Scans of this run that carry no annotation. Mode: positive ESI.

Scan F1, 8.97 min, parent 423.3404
                   mz    relative abundance
===========================================
             149.1311                   151
             162.9798                   208
             180.9923                   384
             213.1243                   126
             217.1308                   136
             237.0570                   193
             254.9876                   138
             312.1216                   124
             421.3047                   155
             423.3370                   999

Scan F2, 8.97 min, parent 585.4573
                   mz    relative abundance
===========================================
             109.0961                   104
             397.1738                    99
             397.2846                   108
             397.3423                   295
             398.3275                   209
             411.3755                   148
             583.3717                   129
             583.4122                   326
             583.4536                   737
             585.4596                   999

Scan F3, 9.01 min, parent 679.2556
                   mz    relative abundance
===========================================
             193.1500                   154
             337.1087                   459
             338.1062                   311
             365.0917                   211
             365.1325                   999
             366.1174                   207
             366.1409                   199
             367.1309                   138
             395.2886                   132
             677.4934                   284

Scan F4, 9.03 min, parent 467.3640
                   mz    relative abundance
===========================================
              85.0610                    69
             107.0900                    77
             109.0670                    71
             128.1505                    71
             155.1330                    57
             305.8877                    51
             393.3312                    49
             421.3079                    48
             465.2884                    51
             467.3677                   999

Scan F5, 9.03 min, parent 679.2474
                   mz    relative abundance
===========================================
             125.1284                   119
             245.1892                   130
             307.1137                   117
             337.1052                   920
             338.0336                   130
             365.1338                   999
             366.1393                   497
             603.4268                   126
             659.5467                   119
             677.5691                   145

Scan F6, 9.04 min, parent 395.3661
                   mz    relative abundance
===========================================
             113.1273                   122
             133.1049                   159
             148.0934                   161
             149.1398                   195
             159.1124                   145
             173.1314                   106
             187.1447                   116
             193.1867                   132
             215.1299                   110
             395.3607                   999

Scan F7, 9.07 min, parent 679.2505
                   mz    relative abundance
===========================================
              97.1002                    92
             172.1414                    92
             199.1624                   133
             337.1072                   504
             365.1314                   999
             366.1034                   114
             366.1349                   260
             677.4055                   125
             677.4553                   154
             677.5184                    98

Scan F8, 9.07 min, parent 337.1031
                   mz    relative abundance
===========================================
              91.0471                    38
              95.0886                    25
             178.9953                    29
             185.1427                    26
             254.2630                    34
             303.2959                    46
             322.2961                    30
             335.1470                    27
             335.2017                    34
             337.1003                   999

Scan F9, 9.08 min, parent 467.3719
                   mz    relative abundance
===========================================
             200.1889                    70
             203.0744                   139
             222.0885                   197
             284.2614                   121
             313.2950                   109
             327.2006                    84
             394.3460                   112
             408.2408                    77
             465.3705                    74
             467.3711                   999

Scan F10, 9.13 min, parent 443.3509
                   mz    relative abundance
===========================================
              95.0796                   769
             127.1125                   999
             135.1172                   810
             180.1425                   500
             197.2241                   648
             280.9583                   378
             315.2572                   540
             383.1121                   648
             405.2177                   553
             424.3417                   500

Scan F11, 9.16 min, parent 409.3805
                   mz    relative abundance
===========================================
             123.1028                    79
             149.1256                    96
             173.1320                    86
             191.1846                    97
             203.1749                    78
             299.2703                    86
             327.3137                    79
             340.3009                    87
             407.3716                   104
             409.3755                   999

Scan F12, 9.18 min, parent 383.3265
                   mz    relative abundance
===========================================
             109.0982                    95
             123.0851                   103
             161.1010                   164
             175.0974                    87
             192.1885                   110
             201.1342                    95
             247.2366                    82
             258.2094                    99
             311.2427                    93
             383.3287                   999

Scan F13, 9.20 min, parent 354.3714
                   mz    relative abundance
===========================================
             130.1170                    59
             151.0865                    54
             280.7798                    23
             337.2218                    55
             351.3013                    39
             352.2037                    56
             354.3674                   999

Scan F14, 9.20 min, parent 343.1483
                   mz    relative abundance
===========================================
             163.0724                   999
             163.1094                   282
             267.0699                   207
             277.1259                   272
             341.2680                   187
             341.3697                   172

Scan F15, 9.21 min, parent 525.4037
                   mz    relative abundance
===========================================
             243.1354                    58
             251.1792                    47
             383.7256                    40
             387.2914                    55
             409.2960                    40
             451.3552                    48
             451.3869                    38
             505.4797                    38
             509.2939                    49
             525.4070                   999

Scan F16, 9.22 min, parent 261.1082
                   mz    relative abundance
===========================================
             147.1124                    29
             221.0951                   192
             245.1920                   156
             261.1090                   999

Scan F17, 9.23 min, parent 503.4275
                   mz    relative abundance
===========================================
              85.0968                   182
              99.1094                   174
             111.0997                   219
             111.1187                   185
             115.0795                   999
             117.0866                   216
             175.1185                   194
             197.2377                   208
             255.2639                   283
             267.1137                   205

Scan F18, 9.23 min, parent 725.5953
                   mz    relative abundance
===========================================
             262.2586                    81
             307.2639                   103
             411.3659                   104
             413.2981                    83
             495.2713                    80
             546.5198                   117
             663.4609                    90
             709.5710                   168
             723.5826                   201
             725.5900                   999

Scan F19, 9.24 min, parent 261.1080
                   mz    relative abundance
===========================================
             133.1081                   461
             201.1438                   999
             225.1633                   615

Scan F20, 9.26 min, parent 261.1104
                   mz    relative abundance
===========================================
              93.0684                   810
             127.1119                   603
             145.0941                   716
             185.0980                   999

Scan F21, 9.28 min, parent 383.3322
                   mz    relative abundance
===========================================
              83.0880                    35
             107.0461                    55
             153.0684                    38
             161.0946                    56
             161.1338                    43
             193.1332                    55
             247.2253                    32
             279.0726                    49
             381.3318                    39
             383.3297                   999

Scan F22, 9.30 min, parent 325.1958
                   mz    relative abundance
===========================================
              99.0452                    92
             155.0173                    90
             171.1177                   107
             202.9991                    85
             249.1929                    90
             291.2177                    57
             325.1930                   999

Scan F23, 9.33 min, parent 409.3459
                   mz    relative abundance
===========================================
             109.0951                   999
             138.1175                   621
             147.0759                   810
             173.0880                   581
             176.1114                   662
             177.1212                   675
             191.1438                   648
             255.2135                   716
             269.1841                   945
             407.3755                   648

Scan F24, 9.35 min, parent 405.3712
                   mz    relative abundance
===========================================
             163.0807                   177
             163.1065                   106
             191.1279                    90
             195.1030                   113
             209.1577                    99
             293.2365                    97
             337.1091                   142
             349.2567                    79
             403.3692                    75
             405.3712                   999

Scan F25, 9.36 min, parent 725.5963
                   mz    relative abundance
===========================================
             175.1292                    84
             176.1100                    73
             262.2678                    71
             640.5177                    69
             640.9214                    80
             685.4274                    72
             722.5719                   132
             723.4698                   101
             723.5756                   685
             725.5902                   999

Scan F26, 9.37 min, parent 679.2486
                   mz    relative abundance
===========================================
             283.2580                   134
             337.0986                   328
             338.1180                    98
             365.0762                    94
             365.1414                   999
             366.1416                   247
             676.5969                    89
             677.4275                    75
             677.5024                   143
             677.5552                    72

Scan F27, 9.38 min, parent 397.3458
                   mz    relative abundance
===========================================
             109.0997                    49
             159.1159                    43
             163.1071                    38
             175.1103                    70
             177.1307                    38
             199.1466                    51
             231.2115                    48
             337.0916                    48
             395.3665                   229
             397.3399                   999

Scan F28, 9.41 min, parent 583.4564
                   mz    relative abundance
===========================================
             111.0405                   126
             177.1679                   115
             183.1303                   133
             264.2629                   120
             281.2389                   127
             281.2560                   101
             299.2628                   285
             300.2623                   238
             568.5385                   109
             583.4590                   999

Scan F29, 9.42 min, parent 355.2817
                   mz    relative abundance
===========================================
              95.0001                   648
             299.1664                   999
             299.2381                   943
             353.1175                   500

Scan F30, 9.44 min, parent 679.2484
                   mz    relative abundance
===========================================
             163.1101                    62
             283.2294                    55
             283.2636                   177
             337.1088                   288
             338.0885                    63
             338.1133                    90
             365.1321                   999
             366.1436                   221
             676.5859                   112
             677.5521                   210

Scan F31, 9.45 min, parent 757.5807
                   mz    relative abundance
===========================================
             125.0931                    60
             164.0965                    63
             262.2610                   101
             283.2617                    65
             307.2005                    56
             311.2717                    53
             411.3677                   101
             754.4487                    50
             754.5834                    87
             757.5775                   999

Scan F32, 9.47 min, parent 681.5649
                   mz    relative abundance
===========================================
             209.1187                    91
             317.2550                   112
             337.1014                   603
             338.1175                    92
             365.1288                   999
             366.1570                   106
             401.2387                   123
             411.3588                   182
             678.5180                   154
             679.4979                   376

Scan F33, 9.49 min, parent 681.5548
                   mz    relative abundance
===========================================
             158.1268                    71
             166.1169                    67
             268.1122                    69
             337.0563                    89
             337.1069                   535
             338.0888                    98
             365.1348                   999
             366.1306                   192
             367.1397                    75
             679.5588                   298

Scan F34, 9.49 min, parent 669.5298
                   mz    relative abundance
===========================================
              95.0891                    76
             185.1259                   110
             233.1377                    86
             261.1124                    72
             325.1624                    69
             369.2225                    69
             667.3896                    86
             667.4883                   118
             667.5667                   100
             669.5321                   999

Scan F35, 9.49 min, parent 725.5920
                   mz    relative abundance
===========================================
             171.0973                    52
             179.1128                    48
             311.2050                    58
             389.2545                    49
             495.2528                    51
             607.3534                    45
             721.5536                    45
             722.5886                    56
             723.5635                   132
             725.5884                   999

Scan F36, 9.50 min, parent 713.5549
                   mz    relative abundance
===========================================
              97.0634                   531
             117.0933                   468
             175.0717                   617
             175.1320                   702
             447.2984                   659
             487.3059                   496
             511.4361                   489
             636.4476                   475
             710.5900                   673
             711.5927                   999

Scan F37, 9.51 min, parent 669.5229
                   mz    relative abundance
===========================================
             119.0881                    66
             215.1842                    60
             235.1781                    59
             277.2258                    59
             297.2025                    60
             357.1151                    53
             365.1458                    59
             653.6132                    70
             667.5381                   128
             669.5180                   999

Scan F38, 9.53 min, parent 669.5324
                   mz    relative abundance
===========================================
             175.1418                    41
             201.1536                    40
             279.2000                    45
             295.1709                    60
             365.1422                    75
             387.2508                    57
             434.0168                    60
             485.2578                    42
             667.5405                   131
             669.5262                   999

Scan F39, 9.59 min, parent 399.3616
                   mz    relative abundance
===========================================
              95.0884                    83
             109.0679                   339
             135.1192                    99
             161.1224                   135
             175.1516                   101
             195.1349                    86
             230.1877                    89
             338.1045                    84
             339.1090                   109
             399.3639                   999

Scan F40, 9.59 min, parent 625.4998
                   mz    relative abundance
===========================================
             178.1183                    48
             251.1579                    41
             257.1483                    42
             323.2580                    38
             389.2298                    48
             425.3262                    52
             427.3923                    43
             622.5216                    38
             623.4396                   105
             625.4996                   999

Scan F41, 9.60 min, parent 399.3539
                   mz    relative abundance
===========================================
             109.0619                    69
             121.1039                    66
             123.0829                    68
             177.1309                    59
             189.1532                    64
             205.2031                    66
             313.2792                    73
             397.2892                    60
             397.3938                    73
             399.3585                   999

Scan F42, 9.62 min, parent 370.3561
                   mz    relative abundance
===========================================
              91.0550                   421
             109.0977                   397
             119.0787                   493
             133.1037                   379
             161.1324                   457
             189.1502                   620
             194.1858                   421
             244.2102                   415
             259.2420                   385
             370.3550                   999

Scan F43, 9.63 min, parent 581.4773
                   mz    relative abundance
===========================================
             262.2548                   781
             263.2548                   188
             280.2624                   426
             411.3745                   167
             544.5077                   193
             545.4451                   186
             562.5278                   257
             563.5220                   188
             564.5156                   145
             581.4775                   999

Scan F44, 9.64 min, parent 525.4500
                   mz    relative abundance
===========================================
             152.1137                    94
             159.1269                    79
             161.1001                    76
             325.2545                    61
             410.4337                    63
             411.3311                    78
             501.9656                    94
             523.3926                   145
             523.4321                   111
             525.4501                   999

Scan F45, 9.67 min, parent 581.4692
                   mz    relative abundance
===========================================
              95.0834                   597
             245.2276                   944
             262.2512                   543
             280.2260                   575
             282.2695                   543
             293.1160                   554
             404.3099                   554
             562.4907                   999
             562.5327                   608
             579.5276                   749

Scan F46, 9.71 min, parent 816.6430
                   mz    relative abundance
===========================================
             245.2228                   202
             262.2536                   282
             280.2591                   413
             356.3489                   143
             618.5720                   111
             636.6064                   365
             654.6031                   999
             655.6013                   455
             656.6013                   115
             813.5816                   127

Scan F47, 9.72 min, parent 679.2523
                   mz    relative abundance
===========================================
             165.0593                    75
             337.0491                    79
             337.1006                   573
             338.1065                   140
             365.1322                   999
             366.0976                    73
             366.1350                   224
             676.6032                    75
             677.5023                   125
             677.5850                   122

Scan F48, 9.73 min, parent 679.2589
                   mz    relative abundance
===========================================
             125.0960                    61
             283.1938                    73
             337.1007                   434
             365.0307                    66
             365.1355                   999
             366.1376                   201
             399.3079                    84
             630.4825                    61
             676.5532                    77
             677.4587                    58

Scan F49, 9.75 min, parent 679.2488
                   mz    relative abundance
===========================================
             215.1783                    48
             283.2658                   141
             302.2364                    64
             337.0999                   532
             338.1098                   179
             365.0511                    63
             365.1379                   999
             366.1449                   195
             676.5620                    49
             676.5999                    82

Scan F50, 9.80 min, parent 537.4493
                   mz    relative abundance
===========================================
             183.1023                    61
             227.2069                    60
             281.2891                    76
             282.2708                    70
             489.6982                    63
             489.7834                    88
             489.8113                   131
             515.2567                    65
             516.4070                   109
             537.4501                   999

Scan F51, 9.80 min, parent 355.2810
                   mz    relative abundance
===========================================
             197.1201                   123
             281.1505                   193
             353.0868                   173
             355.2845                   999

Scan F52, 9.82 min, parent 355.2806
                   mz    relative abundance
===========================================
             222.0749                   125
             227.0312                    95
             317.1878                    71
             355.2822                   999

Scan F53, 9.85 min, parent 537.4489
                   mz    relative abundance
===========================================
             113.0049                   128
             264.2624                   152
             337.0957                    99
             489.7224                    93
             489.8094                   164
             502.5131                   103
             520.5112                   154
             521.5173                    95
             535.3333                    95
             537.4465                   999

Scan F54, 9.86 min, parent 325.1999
                   mz    relative abundance
===========================================
             117.0662                    98
             135.1439                   128
             269.1432                    75
             279.9113                    89
             323.0141                    50
             325.2031                   999

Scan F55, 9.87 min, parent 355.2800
                   mz    relative abundance
===========================================
             223.1320                   125
             355.2835                   999

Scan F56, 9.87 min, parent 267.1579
                   mz    relative abundance
===========================================
              91.0489                   960
             177.1784                   353
             226.1777                   999
             265.2157                   431

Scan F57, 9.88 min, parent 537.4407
                   mz    relative abundance
===========================================
             252.2641                   117
             256.2417                    94
             264.2707                   390
             282.2727                   141
             282.3032                   141
             507.7923                    97
             520.4128                   166
             520.4771                   183
             521.5151                   181
             537.4473                   999

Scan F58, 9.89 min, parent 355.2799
                   mz    relative abundance
===========================================
             184.8769                    80
             190.1578                    73
             291.3010                    19
             317.2784                    20
             323.1149                   102
             353.1064                    66
             355.2819                   999

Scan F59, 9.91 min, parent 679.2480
                   mz    relative abundance
===========================================
             226.9549                    43
             337.1019                   487
             338.1064                   107
             339.1215                    45
             365.0346                    24
             365.1330                   999
             366.0732                    47
             366.1365                   161
             367.1488                    46
             385.1760                    22

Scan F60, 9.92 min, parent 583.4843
                   mz    relative abundance
===========================================
             107.9666                    61
             127.0798                    52
             226.9385                    96
             311.9114                    72
             342.1777                    66
             515.7441                    48
             580.4944                    60
             581.3940                    86
             581.4727                    94
             583.4891                   999

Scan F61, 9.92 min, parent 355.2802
                   mz    relative abundance
===========================================
              77.1028                   129
             285.8368                   105
             353.0763                   118
             353.2565                    67
             355.2785                   999

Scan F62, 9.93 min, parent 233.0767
                   mz    relative abundance
===========================================
             232.1835                    31
             233.0798                   999
             233.1643                    63

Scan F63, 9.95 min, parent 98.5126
                   mz    relative abundance
===========================================
              76.0663                   127
              87.0032                   999
              92.9517                   326

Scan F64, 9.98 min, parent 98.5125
                   mz    relative abundance
===========================================
              74.9359                   441
              87.0010                   999
              90.9425                   310
              96.0105                    93

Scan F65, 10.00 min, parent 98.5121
                   mz    relative abundance
===========================================
              87.0071                   999
              88.0023                   298
              90.9538                   328
              96.0124                   268

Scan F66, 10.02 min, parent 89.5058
                   mz    relative abundance
===========================================
              77.9823                    60
              77.9958                    46
              87.0053                   999

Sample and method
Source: Homo sapiens
Instrument: maXis
Preparation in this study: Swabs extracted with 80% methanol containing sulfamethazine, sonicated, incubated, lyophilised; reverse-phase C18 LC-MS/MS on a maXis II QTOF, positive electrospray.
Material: skin swab
Extract: 80% methanol
Clinical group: deceased
Treatment: decomposition of donor body outdoors
Method: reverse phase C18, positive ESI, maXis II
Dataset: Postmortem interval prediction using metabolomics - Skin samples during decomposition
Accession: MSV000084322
